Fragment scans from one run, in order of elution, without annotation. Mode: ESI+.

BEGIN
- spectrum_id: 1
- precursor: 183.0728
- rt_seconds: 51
69.033 = 1000
83.047 = 262
85.028 = 227
91.053 = 156
61.030 = 114
87.045 = 105
71.050 = 88
73.028 = 74
95.050 = 74
111.042 = 73
65.046 = 68
136.074 = 65
99.043 = 61
138.056 = 59
75.045 = 56
119.064 = 54
81.046 = 46
END

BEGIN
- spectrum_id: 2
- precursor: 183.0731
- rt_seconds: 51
69.033 = 1000
83.047 = 345
87.043 = 215
85.030 = 174
99.040 = 133
61.029 = 124
111.046 = 115
119.050 = 106
73.026 = 99
84.054 = 92
123.043 = 83
81.032 = 79
95.050 = 75
57.049 = 67
71.047 = 61
91.053 = 60
103.039 = 53
92.062 = 47
END

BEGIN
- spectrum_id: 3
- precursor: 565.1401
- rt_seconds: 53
427.099 = 1000
409.091 = 801
529.133 = 787
511.121 = 781
445.112 = 549
499.121 = 444
547.146 = 392
379.088 = 362
481.119 = 326
457.110 = 316
451.101 = 278
397.091 = 272
469.115 = 269
530.132 = 265
391.082 = 243
493.108 = 237
512.124 = 225
428.110 = 204
439.097 = 200
565.147 = 196
548.152 = 184
415.096 = 175
END

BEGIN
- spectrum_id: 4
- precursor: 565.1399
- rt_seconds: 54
427.104 = 1000
409.092 = 825
511.123 = 802
529.132 = 755
547.142 = 617
499.126 = 462
481.108 = 441
379.084 = 431
445.113 = 417
397.096 = 370
469.110 = 357
457.109 = 323
493.107 = 280
428.111 = 267
475.101 = 239
512.129 = 234
410.092 = 208
391.079 = 206
325.068 = 197
548.149 = 176
451.103 = 159
530.140 = 158
END

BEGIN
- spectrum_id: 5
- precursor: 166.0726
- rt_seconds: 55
120.081 = 1000
103.055 = 636
79.053 = 181
93.070 = 179
121.083 = 119
104.053 = 86
91.055 = 81
107.052 = 62
77.041 = 59
73.033 = 41
END

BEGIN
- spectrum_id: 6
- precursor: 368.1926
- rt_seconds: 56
144.103 = 1000
145.107 = 157
126.091 = 101
209.079 = 98
87.043 = 76
86.058 = 73
188.084 = 64
127.046 = 56
83.048 = 55
227.086 = 54
143.121 = 49
120.079 = 48
255.074 = 46
157.073 = 41
202.104 = 41
END

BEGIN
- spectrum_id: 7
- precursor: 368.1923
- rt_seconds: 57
144.102 = 1000
126.094 = 226
145.103 = 172
83.051 = 117
97.028 = 90
86.058 = 88
79.057 = 86
73.037 = 72
104.072 = 65
248.089 = 62
137.100 = 55
120.105 = 54
143.035 = 53
END

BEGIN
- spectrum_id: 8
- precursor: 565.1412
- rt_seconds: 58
427.101 = 1000
529.136 = 677
409.095 = 587
511.129 = 556
547.145 = 544
379.085 = 455
499.123 = 394
445.114 = 380
457.114 = 361
481.115 = 349
469.112 = 339
530.135 = 286
493.105 = 282
428.111 = 269
397.094 = 264
512.138 = 264
451.102 = 244
325.075 = 214
446.114 = 199
410.098 = 194
439.100 = 180
475.129 = 169
END

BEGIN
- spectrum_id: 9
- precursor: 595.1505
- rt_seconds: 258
457.113 = 1000
439.104 = 537
475.125 = 399
559.139 = 382
577.154 = 353
541.125 = 282
499.120 = 255
409.089 = 243
427.092 = 239
379.074 = 215
355.075 = 195
481.113 = 189
458.119 = 185
523.119 = 169
542.140 = 169
482.110 = 165
337.072 = 156
529.135 = 152
578.149 = 150
511.121 = 138
325.061 = 132
459.126 = 114
END

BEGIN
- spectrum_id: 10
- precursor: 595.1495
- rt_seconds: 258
457.112 = 1000
475.123 = 357
499.118 = 349
409.085 = 305
559.147 = 304
481.115 = 283
439.100 = 282
577.148 = 280
541.129 = 264
379.082 = 258
458.117 = 199
511.125 = 192
427.102 = 178
421.095 = 176
355.079 = 156
523.129 = 154
482.110 = 120
391.072 = 116
529.141 = 112
380.079 = 102
476.135 = 93
560.151 = 91
END

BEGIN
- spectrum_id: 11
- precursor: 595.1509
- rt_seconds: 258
457.112 = 1000
559.140 = 547
577.164 = 441
475.121 = 382
458.117 = 357
541.140 = 350
511.117 = 336
409.091 = 310
499.118 = 309
439.108 = 286
379.081 = 275
529.138 = 223
427.105 = 215
355.081 = 214
523.122 = 203
421.084 = 190
325.078 = 179
337.075 = 175
476.132 = 161
523.186 = 137
578.161 = 136
481.112 = 121
END

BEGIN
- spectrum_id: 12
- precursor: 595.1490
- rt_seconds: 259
457.112 = 1000
559.150 = 401
475.124 = 379
458.120 = 320
541.129 = 301
577.150 = 290
427.107 = 267
379.082 = 261
523.127 = 260
481.110 = 243
409.088 = 231
439.103 = 227
511.117 = 226
499.128 = 202
560.146 = 189
476.136 = 165
355.084 = 161
421.089 = 150
325.075 = 134
422.096 = 126
410.092 = 120
578.170 = 110
END

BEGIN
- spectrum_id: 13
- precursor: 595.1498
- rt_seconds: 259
457.113 = 1000
475.127 = 376
559.144 = 338
409.086 = 330
577.158 = 316
458.117 = 302
439.100 = 250
355.077 = 226
379.084 = 225
427.106 = 217
511.120 = 217
481.106 = 204
541.133 = 193
421.086 = 158
499.125 = 155
578.155 = 128
325.069 = 125
523.126 = 116
542.136 = 99
391.074 = 99
445.104 = 95
530.129 = 94
END

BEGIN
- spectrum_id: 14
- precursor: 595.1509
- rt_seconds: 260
457.113 = 1000
475.120 = 299
439.099 = 299
499.125 = 294
541.134 = 274
559.146 = 252
458.114 = 236
577.159 = 223
427.102 = 216
409.091 = 194
355.080 = 189
481.106 = 189
379.082 = 159
337.069 = 155
325.077 = 145
523.121 = 135
511.120 = 124
421.094 = 119
500.125 = 112
578.149 = 107
542.133 = 102
529.139 = 101
END

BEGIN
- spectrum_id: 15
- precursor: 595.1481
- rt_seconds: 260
457.113 = 1000
475.122 = 471
439.103 = 394
409.088 = 369
577.156 = 356
379.078 = 299
541.134 = 279
481.108 = 264
523.123 = 253
559.147 = 243
511.131 = 242
458.116 = 241
427.102 = 236
499.122 = 231
421.091 = 197
578.160 = 161
355.084 = 158
325.074 = 116
560.140 = 115
337.072 = 109
391.084 = 105
500.127 = 102
END

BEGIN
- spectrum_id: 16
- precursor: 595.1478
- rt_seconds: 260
457.114 = 1000
439.100 = 366
475.118 = 360
559.146 = 348
409.089 = 277
577.163 = 274
458.115 = 263
379.083 = 254
523.119 = 247
541.128 = 242
427.100 = 220
355.079 = 191
499.118 = 177
511.122 = 168
325.069 = 135
421.085 = 133
481.111 = 125
560.143 = 119
529.129 = 118
542.149 = 118
337.066 = 107
500.134 = 91
END

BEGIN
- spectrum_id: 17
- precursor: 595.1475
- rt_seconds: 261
457.114 = 1000
475.117 = 432
559.143 = 427
541.135 = 273
409.092 = 261
427.106 = 257
458.114 = 254
577.146 = 250
439.104 = 216
379.081 = 203
499.122 = 193
511.120 = 170
523.130 = 154
481.119 = 149
421.088 = 136
355.082 = 129
560.149 = 123
337.068 = 113
542.130 = 106
529.129 = 105
476.121 = 95
578.177 = 88
END

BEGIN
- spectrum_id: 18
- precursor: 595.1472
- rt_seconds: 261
457.109 = 1000
559.144 = 427
577.151 = 425
409.094 = 399
475.120 = 376
439.102 = 323
427.101 = 277
458.113 = 266
511.121 = 255
541.135 = 247
481.124 = 225
523.120 = 220
355.082 = 199
379.082 = 191
499.127 = 180
325.070 = 179
529.140 = 171
578.158 = 165
476.122 = 157
560.150 = 136
391.079 = 117
421.089 = 117
END

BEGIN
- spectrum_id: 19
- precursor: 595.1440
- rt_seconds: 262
457.109 = 1000
559.142 = 428
577.155 = 374
475.120 = 324
427.103 = 313
355.082 = 310
421.092 = 308
439.105 = 303
409.087 = 291
499.123 = 290
541.134 = 270
523.117 = 230
325.066 = 223
511.124 = 211
458.123 = 211
481.119 = 186
379.087 = 183
476.122 = 151
578.161 = 146
337.068 = 141
560.142 = 135
529.139 = 127
END

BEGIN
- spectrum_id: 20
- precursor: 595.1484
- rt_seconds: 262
457.110 = 1000
475.122 = 382
439.103 = 366
559.139 = 314
577.152 = 312
379.077 = 307
427.100 = 274
458.114 = 245
409.086 = 240
541.141 = 229
481.113 = 224
499.118 = 223
355.077 = 214
511.123 = 212
523.127 = 170
560.145 = 162
421.092 = 151
476.136 = 123
578.160 = 118
391.086 = 100
325.075 = 98
440.105 = 81
END

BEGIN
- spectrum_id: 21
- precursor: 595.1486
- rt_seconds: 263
457.112 = 1000
475.123 = 395
439.108 = 334
559.147 = 306
541.132 = 292
409.092 = 275
499.121 = 265
458.117 = 257
577.157 = 254
379.083 = 235
523.123 = 219
325.074 = 203
511.126 = 186
355.078 = 181
427.102 = 178
481.106 = 161
421.089 = 136
578.150 = 135
577.225 = 130
440.101 = 128
476.121 = 127
560.156 = 117
END

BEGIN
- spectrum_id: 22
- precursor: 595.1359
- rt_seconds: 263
457.110 = 1000
458.111 = 377
541.129 = 365
559.144 = 345
577.151 = 332
379.073 = 327
409.092 = 313
475.122 = 313
499.127 = 271
439.105 = 246
511.117 = 228
427.105 = 227
355.081 = 218
560.141 = 187
523.131 = 186
481.110 = 176
529.131 = 167
421.092 = 153
578.149 = 149
440.104 = 130
325.073 = 129
337.072 = 128
END

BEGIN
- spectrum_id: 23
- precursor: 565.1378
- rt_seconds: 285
427.101 = 1000
511.117 = 752
547.148 = 586
529.138 = 488
409.098 = 387
499.124 = 361
445.111 = 293
428.105 = 284
469.101 = 258
457.107 = 247
391.075 = 225
481.113 = 218
410.084 = 191
397.096 = 189
512.122 = 188
379.087 = 184
511.198 = 166
475.135 = 150
548.137 = 142
530.137 = 139
439.108 = 137
493.104 = 129
END

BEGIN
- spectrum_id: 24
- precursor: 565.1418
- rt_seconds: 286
427.102 = 1000
409.088 = 685
529.130 = 609
499.125 = 585
511.119 = 547
547.139 = 434
445.111 = 378
493.120 = 352
481.114 = 326
379.084 = 295
410.101 = 249
428.117 = 244
469.106 = 239
530.133 = 229
397.087 = 210
475.107 = 190
512.126 = 188
457.110 = 185
439.109 = 166
355.081 = 165
337.065 = 163
391.080 = 161
END

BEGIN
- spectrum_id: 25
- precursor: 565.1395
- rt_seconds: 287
427.102 = 1000
409.094 = 880
529.138 = 841
511.131 = 638
379.076 = 469
445.104 = 377
547.141 = 376
530.137 = 356
481.113 = 343
499.122 = 314
397.089 = 303
475.114 = 299
457.116 = 275
428.107 = 247
469.114 = 241
433.088 = 236
410.097 = 224
325.069 = 223
391.084 = 214
355.082 = 187
451.096 = 182
512.133 = 182
END

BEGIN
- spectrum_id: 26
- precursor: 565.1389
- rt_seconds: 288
427.103 = 1000
511.126 = 860
409.088 = 821
529.142 = 776
547.145 = 476
499.122 = 460
428.097 = 427
379.079 = 414
481.106 = 305
457.117 = 299
445.105 = 266
500.132 = 252
469.106 = 239
410.093 = 232
397.090 = 213
512.129 = 170
325.074 = 165
415.096 = 163
493.113 = 163
355.082 = 162
548.142 = 158
475.114 = 156
END

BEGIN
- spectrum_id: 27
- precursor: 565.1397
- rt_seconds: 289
427.099 = 1000
409.088 = 867
511.118 = 782
529.130 = 583
547.144 = 493
457.111 = 386
379.077 = 353
445.107 = 331
481.111 = 303
512.121 = 277
493.116 = 262
499.123 = 231
428.100 = 224
530.133 = 203
397.093 = 188
451.097 = 186
469.122 = 163
548.137 = 161
325.074 = 153
391.075 = 151
415.115 = 149
500.115 = 139
END

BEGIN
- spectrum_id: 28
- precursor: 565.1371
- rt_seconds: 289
427.100 = 1000
511.122 = 770
409.090 = 707
529.138 = 666
547.142 = 442
481.118 = 403
445.110 = 348
499.125 = 338
379.080 = 333
457.104 = 273
391.077 = 270
469.108 = 240
451.105 = 231
530.153 = 223
397.090 = 220
548.147 = 215
325.070 = 215
493.111 = 213
428.100 = 188
475.117 = 178
380.086 = 150
392.079 = 136
END

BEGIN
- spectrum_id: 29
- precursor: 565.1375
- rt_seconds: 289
427.099 = 1000
409.093 = 782
529.132 = 694
511.121 = 631
499.119 = 521
379.077 = 388
547.140 = 351
481.107 = 312
512.127 = 278
457.111 = 277
445.113 = 252
397.086 = 245
469.103 = 236
428.103 = 194
391.072 = 191
410.086 = 173
493.114 = 164
475.117 = 152
433.102 = 147
415.098 = 137
325.069 = 135
458.114 = 135
END

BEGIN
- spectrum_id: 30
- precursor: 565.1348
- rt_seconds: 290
427.100 = 1000
409.095 = 766
529.136 = 619
511.121 = 548
499.118 = 440
481.107 = 390
379.081 = 377
547.142 = 375
457.114 = 359
493.109 = 348
530.138 = 346
445.117 = 341
475.121 = 302
469.115 = 288
428.104 = 219
391.081 = 205
337.071 = 188
410.095 = 184
512.126 = 175
548.157 = 175
397.089 = 173
415.094 = 167
END

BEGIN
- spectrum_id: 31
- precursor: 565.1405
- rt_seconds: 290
427.100 = 1000
409.092 = 801
529.131 = 630
511.121 = 592
547.145 = 513
499.125 = 387
481.113 = 374
428.106 = 344
530.135 = 296
379.081 = 291
457.116 = 288
397.091 = 286
391.073 = 277
469.107 = 274
445.101 = 252
493.112 = 250
512.119 = 245
565.139 = 199
410.092 = 185
475.114 = 157
500.120 = 152
548.147 = 150
END

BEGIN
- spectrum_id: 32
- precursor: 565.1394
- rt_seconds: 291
427.103 = 1000
409.091 = 891
529.129 = 793
511.122 = 682
547.141 = 604
445.110 = 448
428.106 = 418
379.081 = 378
499.119 = 332
481.114 = 317
493.109 = 294
397.092 = 284
457.107 = 264
512.131 = 259
469.110 = 256
439.096 = 211
337.066 = 195
410.097 = 195
548.150 = 193
391.088 = 187
530.137 = 182
475.105 = 168
END

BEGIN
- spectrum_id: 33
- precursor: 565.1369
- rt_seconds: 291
427.102 = 1000
511.121 = 720
409.091 = 700
529.135 = 690
379.077 = 440
547.147 = 403
499.124 = 345
481.108 = 343
469.113 = 302
397.095 = 295
428.109 = 277
457.111 = 245
337.068 = 217
445.111 = 211
493.114 = 202
500.125 = 193
410.089 = 184
530.138 = 181
512.135 = 177
451.095 = 173
475.116 = 173
548.158 = 157
END

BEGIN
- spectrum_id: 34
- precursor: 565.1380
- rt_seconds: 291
427.106 = 1000
409.091 = 892
529.134 = 819
511.121 = 732
547.148 = 638
379.082 = 504
445.114 = 493
481.121 = 400
499.124 = 371
530.141 = 356
391.075 = 312
397.103 = 306
475.119 = 301
457.112 = 290
428.108 = 282
469.115 = 269
410.095 = 260
325.072 = 246
548.151 = 221
493.107 = 214
512.133 = 192
451.095 = 176
END

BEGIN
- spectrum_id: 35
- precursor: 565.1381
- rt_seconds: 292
427.102 = 1000
409.094 = 809
529.131 = 696
511.120 = 669
499.120 = 394
428.103 = 346
379.081 = 334
457.113 = 303
547.146 = 292
512.127 = 247
481.114 = 245
469.109 = 240
445.100 = 232
530.140 = 220
410.099 = 218
391.078 = 213
397.089 = 211
439.097 = 175
493.109 = 168
475.112 = 145
548.151 = 127
355.081 = 118
END

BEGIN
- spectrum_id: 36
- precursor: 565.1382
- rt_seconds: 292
427.102 = 1000
409.093 = 855
511.121 = 842
529.134 = 734
547.145 = 505
379.080 = 437
499.125 = 391
445.109 = 377
481.115 = 349
428.108 = 311
493.114 = 309
469.110 = 292
457.111 = 280
530.124 = 267
325.071 = 238
512.123 = 229
548.145 = 219
391.085 = 206
397.095 = 196
439.103 = 177
500.125 = 175
451.106 = 156
END

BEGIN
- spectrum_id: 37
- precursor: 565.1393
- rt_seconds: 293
427.102 = 1000
529.131 = 744
409.089 = 721
511.121 = 599
547.147 = 466
379.079 = 438
499.126 = 329
457.111 = 319
469.112 = 278
481.116 = 260
428.103 = 242
445.109 = 234
512.130 = 227
530.132 = 198
397.094 = 197
410.100 = 197
493.110 = 183
391.079 = 167
548.144 = 158
451.101 = 154
439.103 = 134
475.116 = 124
END

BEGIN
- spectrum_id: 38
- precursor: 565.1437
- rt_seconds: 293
427.104 = 1000
409.093 = 908
511.123 = 727
529.134 = 668
547.149 = 500
499.124 = 453
379.080 = 358
457.111 = 331
481.107 = 330
530.135 = 293
428.107 = 276
445.107 = 263
469.116 = 260
325.071 = 247
391.090 = 244
410.090 = 228
397.098 = 213
355.079 = 202
421.091 = 193
493.119 = 191
512.131 = 178
439.102 = 174
END

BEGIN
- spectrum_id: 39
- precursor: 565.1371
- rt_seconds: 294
427.100 = 1000
529.131 = 872
511.122 = 798
409.092 = 773
547.147 = 562
379.080 = 517
428.103 = 391
445.111 = 383
499.119 = 380
512.123 = 316
481.116 = 305
457.110 = 267
397.094 = 253
530.136 = 237
469.112 = 215
493.109 = 215
548.148 = 203
325.076 = 173
337.072 = 160
410.090 = 150
451.096 = 150
355.080 = 146
END

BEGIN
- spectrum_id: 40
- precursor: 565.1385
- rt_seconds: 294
427.102 = 1000
409.093 = 656
511.123 = 601
529.132 = 595
547.146 = 469
499.118 = 447
379.083 = 361
428.100 = 306
481.112 = 297
445.109 = 251
457.112 = 238
530.136 = 232
397.084 = 230
410.092 = 214
469.110 = 206
512.123 = 187
493.112 = 183
451.106 = 157
391.080 = 154
500.119 = 142
475.121 = 140
548.158 = 131
END

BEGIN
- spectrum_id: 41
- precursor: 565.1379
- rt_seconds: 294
427.099 = 1000
409.092 = 873
529.134 = 810
511.124 = 647
547.139 = 368
499.123 = 356
379.079 = 351
445.115 = 312
493.114 = 271
457.112 = 257
410.097 = 248
481.116 = 228
391.080 = 227
530.139 = 224
428.105 = 217
469.112 = 206
475.113 = 199
397.091 = 168
512.127 = 165
451.101 = 160
500.122 = 157
325.074 = 149
END

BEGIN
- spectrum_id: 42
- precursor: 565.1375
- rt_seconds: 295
427.105 = 1000
409.093 = 835
529.134 = 701
511.122 = 639
547.147 = 512
445.107 = 405
499.121 = 403
379.077 = 308
469.110 = 285
481.115 = 282
457.107 = 256
410.096 = 253
493.110 = 251
397.087 = 238
512.121 = 199
391.075 = 198
475.113 = 195
428.112 = 189
325.064 = 180
439.103 = 176
548.140 = 175
530.138 = 160
END

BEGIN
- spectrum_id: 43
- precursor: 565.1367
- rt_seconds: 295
427.099 = 1000
511.121 = 620
409.092 = 601
529.132 = 502
547.145 = 482
499.118 = 362
379.082 = 359
445.109 = 327
457.107 = 281
481.111 = 262
469.111 = 258
428.107 = 248
493.115 = 242
530.137 = 240
397.090 = 227
512.120 = 219
391.079 = 195
410.092 = 186
475.110 = 170
451.104 = 169
325.070 = 152
355.080 = 144
END

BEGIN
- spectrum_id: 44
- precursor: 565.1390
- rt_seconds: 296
427.104 = 1000
511.123 = 931
529.134 = 820
409.091 = 813
547.147 = 568
379.079 = 537
445.107 = 430
499.118 = 412
481.114 = 392
493.110 = 388
469.118 = 365
428.099 = 351
457.107 = 351
397.095 = 276
512.127 = 252
530.134 = 241
451.097 = 222
410.097 = 221
391.079 = 203
325.073 = 197
548.153 = 191
421.091 = 185
END

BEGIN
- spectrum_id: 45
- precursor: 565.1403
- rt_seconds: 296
427.102 = 1000
529.132 = 782
511.126 = 756
409.091 = 698
499.123 = 423
547.138 = 395
445.109 = 379
469.115 = 350
379.082 = 344
457.110 = 290
493.112 = 270
530.135 = 238
481.113 = 231
428.107 = 208
512.123 = 203
397.093 = 183
391.083 = 177
451.104 = 165
500.124 = 165
410.101 = 160
325.069 = 158
475.113 = 140
END

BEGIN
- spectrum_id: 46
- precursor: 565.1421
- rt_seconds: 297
427.103 = 1000
511.122 = 890
409.093 = 816
529.133 = 785
547.144 = 604
499.122 = 505
379.079 = 491
481.117 = 481
445.110 = 412
469.114 = 387
457.114 = 351
428.107 = 294
512.120 = 280
493.111 = 277
391.080 = 258
530.136 = 256
397.089 = 250
410.095 = 229
548.141 = 227
415.100 = 208
325.072 = 205
421.089 = 172
END

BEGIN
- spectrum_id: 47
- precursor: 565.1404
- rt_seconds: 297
427.104 = 1000
409.092 = 856
529.132 = 777
511.126 = 771
445.110 = 568
547.146 = 548
469.111 = 495
481.114 = 475
379.081 = 417
499.125 = 411
457.115 = 308
397.092 = 306
493.108 = 270
428.105 = 262
512.124 = 232
530.140 = 230
391.083 = 221
325.069 = 213
415.101 = 206
451.100 = 183
470.112 = 182
410.096 = 180
END

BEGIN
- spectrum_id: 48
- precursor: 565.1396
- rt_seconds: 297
427.101 = 1000
409.089 = 987
511.122 = 983
529.133 = 853
547.142 = 672
499.122 = 581
445.109 = 433
457.111 = 413
481.117 = 411
397.089 = 391
379.079 = 378
469.113 = 359
493.109 = 285
530.134 = 252
428.104 = 251
410.091 = 237
512.124 = 235
475.121 = 221
325.071 = 220
451.101 = 175
500.128 = 172
337.070 = 171
END

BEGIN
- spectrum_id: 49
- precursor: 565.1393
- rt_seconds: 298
427.105 = 1000
529.137 = 979
409.092 = 959
511.124 = 893
547.144 = 647
499.124 = 516
469.110 = 513
445.108 = 467
457.110 = 462
379.084 = 414
397.095 = 359
481.112 = 319
512.126 = 319
391.079 = 293
493.110 = 273
325.070 = 256
530.138 = 252
428.102 = 243
451.104 = 208
475.118 = 191
548.153 = 182
410.096 = 179
END

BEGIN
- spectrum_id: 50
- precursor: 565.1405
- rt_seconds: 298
427.101 = 1000
409.094 = 818
511.124 = 779
529.134 = 676
547.145 = 659
445.113 = 472
499.123 = 432
457.111 = 411
481.110 = 389
469.109 = 379
379.081 = 356
397.093 = 293
493.112 = 273
512.123 = 261
428.108 = 250
439.107 = 214
530.140 = 206
410.090 = 203
391.082 = 203
451.103 = 194
548.147 = 182
415.103 = 169
END

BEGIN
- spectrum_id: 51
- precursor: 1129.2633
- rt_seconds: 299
565.152 = 1000
566.157 = 286
567.156 = 106
565.342 = 68
END

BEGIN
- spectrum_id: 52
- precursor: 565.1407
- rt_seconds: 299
427.103 = 1000
409.093 = 999
511.123 = 965
529.134 = 866
547.145 = 662
499.119 = 572
445.114 = 487
379.082 = 457
457.113 = 444
469.114 = 417
397.088 = 406
481.119 = 400
493.113 = 364
428.103 = 306
530.135 = 263
410.094 = 253
512.124 = 252
391.078 = 244
451.098 = 235
325.069 = 227
475.117 = 220
415.102 = 204
END

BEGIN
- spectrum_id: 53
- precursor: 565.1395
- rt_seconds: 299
427.102 = 1000
529.133 = 858
511.121 = 837
409.090 = 728
445.111 = 495
547.144 = 488
457.111 = 424
499.123 = 419
379.080 = 405
481.109 = 392
469.113 = 368
493.115 = 312
397.091 = 291
512.130 = 267
451.105 = 240
410.095 = 239
428.103 = 224
530.139 = 211
391.083 = 209
337.070 = 202
548.150 = 201
475.111 = 185
END

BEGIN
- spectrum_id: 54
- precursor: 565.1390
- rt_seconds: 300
427.100 = 1000
409.090 = 796
529.132 = 663
511.121 = 655
547.144 = 503
499.123 = 369
379.080 = 353
445.112 = 352
457.109 = 350
469.113 = 332
481.110 = 297
397.088 = 244
493.111 = 237
410.093 = 212
512.127 = 210
530.139 = 209
428.106 = 206
325.073 = 197
475.109 = 153
391.077 = 148
439.101 = 145
548.151 = 143
END

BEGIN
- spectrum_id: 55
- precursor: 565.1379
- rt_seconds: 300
427.101 = 1000
511.123 = 730
409.091 = 721
529.134 = 718
547.144 = 510
499.120 = 399
445.109 = 379
379.081 = 372
469.111 = 336
481.112 = 324
457.114 = 309
493.110 = 260
512.129 = 260
428.103 = 254
410.096 = 250
530.133 = 231
397.092 = 222
391.082 = 196
475.117 = 189
548.147 = 170
325.069 = 141
415.102 = 140
END

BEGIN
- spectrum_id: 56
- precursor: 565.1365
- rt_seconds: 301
427.101 = 1000
409.091 = 913
511.124 = 813
529.132 = 785
547.143 = 557
499.121 = 529
379.080 = 373
445.112 = 366
481.114 = 309
457.109 = 288
469.118 = 280
428.107 = 272
530.135 = 252
493.112 = 225
512.125 = 220
391.079 = 207
397.090 = 184
410.098 = 171
451.107 = 163
548.153 = 163
325.070 = 161
337.070 = 161
END

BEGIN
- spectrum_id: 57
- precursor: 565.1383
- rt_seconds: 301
427.102 = 1000
409.092 = 805
511.121 = 592
529.135 = 562
547.147 = 450
499.122 = 383
379.079 = 340
445.112 = 306
481.110 = 283
457.113 = 276
428.108 = 210
469.112 = 207
410.094 = 198
397.088 = 180
493.115 = 180
530.135 = 173
512.126 = 171
391.081 = 162
475.114 = 148
548.146 = 140
325.071 = 117
500.125 = 104
END

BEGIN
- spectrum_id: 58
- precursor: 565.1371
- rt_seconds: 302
427.102 = 1000
409.091 = 939
511.122 = 686
529.133 = 678
547.140 = 416
499.122 = 404
379.081 = 357
445.107 = 338
481.111 = 312
428.107 = 269
512.126 = 253
469.113 = 239
410.095 = 211
457.110 = 185
493.116 = 167
397.095 = 166
391.083 = 163
500.123 = 152
530.136 = 151
548.145 = 135
355.077 = 123
475.116 = 122
END

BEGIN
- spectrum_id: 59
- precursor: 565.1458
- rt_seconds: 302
427.101 = 1000
409.090 = 847
511.121 = 664
529.133 = 587
547.147 = 416
379.082 = 365
499.126 = 357
481.112 = 309
445.110 = 270
457.109 = 243
469.110 = 224
391.080 = 224
493.113 = 216
428.102 = 213
410.093 = 197
512.126 = 191
530.137 = 178
475.118 = 167
325.069 = 162
397.092 = 152
355.081 = 144
548.145 = 128
END

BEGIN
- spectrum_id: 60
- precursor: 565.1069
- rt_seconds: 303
427.103 = 1000
409.091 = 797
511.122 = 732
529.134 = 602
547.144 = 467
499.120 = 375
379.083 = 334
481.109 = 303
428.107 = 276
445.110 = 253
457.107 = 227
410.098 = 222
493.113 = 209
530.135 = 193
469.112 = 193
512.127 = 186
475.115 = 164
397.091 = 162
391.080 = 158
548.144 = 156
433.091 = 138
325.069 = 136
END

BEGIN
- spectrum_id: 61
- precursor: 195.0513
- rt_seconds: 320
105.071 = 1000
103.055 = 649
91.053 = 557
77.039 = 530
121.064 = 523
79.054 = 452
93.070 = 446
131.047 = 255
107.048 = 177
121.029 = 170
93.033 = 165
67.053 = 143
149.059 = 135
95.051 = 127
65.038 = 126
111.046 = 118
104.069 = 110
106.073 = 106
83.048 = 105
68.998 = 92
133.065 = 78
109.030 = 77
END

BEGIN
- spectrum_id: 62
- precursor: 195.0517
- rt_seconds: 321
105.069 = 1000
103.054 = 984
93.070 = 726
77.038 = 661
121.064 = 604
91.055 = 568
79.055 = 558
131.050 = 402
121.030 = 247
107.048 = 217
104.058 = 216
111.046 = 185
149.061 = 167
95.010 = 151
97.027 = 137
95.048 = 134
122.072 = 133
68.997 = 126
139.043 = 123
78.041 = 111
83.047 = 105
83.012 = 101
END

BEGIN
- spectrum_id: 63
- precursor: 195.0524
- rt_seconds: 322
103.054 = 1000
105.070 = 980
77.038 = 831
91.056 = 739
79.053 = 590
121.065 = 569
93.070 = 540
131.051 = 290
149.058 = 231
121.027 = 209
111.042 = 201
107.050 = 196
83.012 = 122
94.072 = 116
133.060 = 109
92.060 = 106
105.043 = 103
68.999 = 102
69.032 = 101
95.050 = 101
97.029 = 97
95.014 = 95
END

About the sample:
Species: Eremophila occidens
Mass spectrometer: micrOTOF-Q II
Phylogenetic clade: h10
Setting: eremean
Material: leaf extract
Dataset: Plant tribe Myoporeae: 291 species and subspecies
